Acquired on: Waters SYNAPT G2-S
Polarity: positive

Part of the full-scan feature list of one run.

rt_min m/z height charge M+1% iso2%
8.63 415.030 4.5e2 - - -
8.65 366.154 6.3e2 - - -
8.65 309.142 6.1e2 - - -
8.65 405.098 5.2e2 - - -
8.65 200.089 4.7e2 - - -
8.65 345.072 4.3e2 - - -
8.67 772.342 5.8e2 - - -
8.67 306.302 5.2e2 - - -
8.67 455.158 5.1e2 - - -
8.67 114.089 5.0e2 - - -
8.67 234.112 4.9e2 - - -
8.67 413.117 4.2e2 - - -
8.68 644.484 6.4e2 - - -
8.68 277.099 6.0e2 - - -
8.68 528.506 5.2e2 - - -
8.68 356.112 4.2e2 - - -
8.68 452.200 4.1e2 - - -
8.70 429.090 5.4e2 - - -
8.70 341.013 4.8e2 - - -
8.70 418.237 4.8e2 - - -
8.70 332.304 4.5e2 - - -
8.70 433.088 4.1e2 - - -
8.72 319.078 5.8e2 - - -
8.72 267.020 5.4e2 - - -
8.72 196.075 4.9e2 - - -
8.72 162.089 4.2e2 - - -
8.72 352.103 4.2e2 - - -
8.72 394.182 4.2e2 - - -
8.74 346.305 9.8e2 1 34 -
8.74 688.189 9.6e2 - - -
8.74 361.131 7.6e2 - - -
8.74 613.178 5.9e2 - - -
8.74 474.179 5.9e2 - - -
8.74 359.236 4.9e2 - - -
8.74 126.076 4.6e2 - - -
8.75 331.095 1.0e3 - - -
8.75 318.091 8.4e2 - - -
8.75 351.147 8.3e2 - - -
8.75 311.132 7.6e2 - - -
8.75 723.651 5.4e2 - - -
8.75 285.214 5.3e2 - - -
8.75 719.317 5.0e2 - - -
8.75 358.093 4.6e2 - - -
8.75 378.092 4.5e2 - - -
8.75 345.069 4.2e2 - - -
8.77 309.039 9.5e2 - - -
8.77 405.207 6.5e2 - - -
8.77 262.076 4.6e2 - - -
8.77 325.182 4.6e2 - - -
8.79 532.234 8.1e2 - - -
8.79 615.199 8.0e2 - - -
8.79 471.172 6.6e2 - - -
8.79 389.390 6.3e2 - - -
8.79 329.041 5.8e2 - - -
8.79 370.178 5.3e2 - - -
8.79 502.194 4.3e2 - - -
8.79 373.122 4.1e2 - - -
8.79 773.346 3.9e2 - - -
8.80 305.111 8.0e2 - - -
8.80 333.060 7.3e2 - - -
8.80 416.154 6.5e2 - - -
8.80 351.085 5.7e2 - - -
8.80 325.144 5.3e2 - - -
8.80 766.636 5.3e2 - - -
8.80 489.311 4.4e2 - - -
8.80 363.152 4.0e2 - - -
8.82 353.212 8.7e2 - - -
8.82 413.260 5.7e2 - - -
8.82 421.240 5.2e2 - - -
8.82 300.083 4.6e2 - - -
8.84 361.118 1.1e3 - - -
8.84 374.120 6.9e2 - - -
8.84 308.183 6.8e2 - - -
8.84 294.140 6.1e2 - - -
8.84 240.060 4.9e2 - - -
8.84 366.404 4.1e2 - - -
8.86 384.103 8.9e2 - - -
8.86 416.128 7.0e2 - - -
8.86 460.472 5.4e2 - - -
8.86 686.235 4.7e2 - - -
8.86 402.222 4.2e2 - - -
8.87 385.123 5.9e2 - - -
8.87 314.101 5.2e2 - - -
8.87 670.262 5.1e2 - - -
8.90 557.218 6.9e2 - - -
8.90 184.094 5.0e2 - - -
8.90 533.337 4.6e2 - - -
8.90 424.357 4.2e2 - - -
8.92 613.172 7.3e2 - - -
8.92 225.119 5.5e2 - - -
8.92 380.203 5.0e2 - - -
8.92 763.207 4.3e2 - - -
8.94 317.079 1.0e3 - - -
8.94 194.115 6.5e2 - - -
8.94 471.132 5.3e2 - - -
8.94 429.234 4.6e2 - - -
8.94 359.234 4.5e2 - - -
8.94 421.227 4.2e2 - - -
8.95 247.096 6.7e2 - - -
8.95 333.092 6.1e2 - - -
